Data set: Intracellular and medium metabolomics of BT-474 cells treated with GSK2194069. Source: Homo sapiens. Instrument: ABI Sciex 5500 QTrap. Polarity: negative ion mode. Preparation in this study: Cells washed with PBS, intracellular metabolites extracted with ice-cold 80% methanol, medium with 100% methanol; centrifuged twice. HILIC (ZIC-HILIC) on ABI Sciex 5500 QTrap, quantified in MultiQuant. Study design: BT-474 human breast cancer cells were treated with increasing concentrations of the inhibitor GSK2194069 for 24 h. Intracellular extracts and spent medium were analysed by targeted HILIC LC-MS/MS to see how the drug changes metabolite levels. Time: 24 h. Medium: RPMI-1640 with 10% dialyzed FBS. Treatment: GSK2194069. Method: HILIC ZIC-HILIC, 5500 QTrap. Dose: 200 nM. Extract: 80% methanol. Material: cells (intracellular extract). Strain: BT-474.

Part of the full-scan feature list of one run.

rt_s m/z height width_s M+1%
45 253.217 1.4e3 3 -
48 227.202 3.7e3 13 -
52 269.249 1.3e3 9 -
83 269.249 2.1e4 20 -
93 253.217 8.0e4 21 -
95 255.230 3.6e5 20 -
95 78.960 9.9e3 4 -
96 227.202 1.8e4 16 -
97 78.960 1.3e4 5 -
97 78.960 6.7e3 4 -
98 93.035 4.0e5 5 -
98 195.045 2.7e5 5 -
103 88.052 7.2e4 13 -
164 93.035 2.4e6 4 -
164 195.045 1.6e6 4 -
166 88.052 2.1e6 4 -
166 73.030 6.4e5 4 -
166 78.960 2.2e4 4 -
167 59.014 6.7e5 120 -
168 78.960 2.2e4 6 -
169 78.960 2.0e4 5 -
176 71.014 2.2e5 17 -
177 87.009 1.4e5 18 -
182 78.960 4.9e3 4 -
195 78.960 2.8e3 5 -
198 78.960 2.6e3 13 -
205 78.960 1.7e3 12 -
206 78.960 1.1e3 5 -
218 78.960 1.4e3 6 -
221 44.998 8.5e5 119 -
225 78.960 1.2e3 8 -
229 147.045 8.2e5 19 -
238 78.960 1.0e3 6 -
242 78.960 4.6e2 13 -
253 78.960 5.4e2 8 -
262 78.960 7.0e2 5 -
262 408.011 3.7e2 7 -
264 78.960 1.2e4 3 -
266 88.040 2.0e4 4 -
281 78.960 4.8e3 12 -
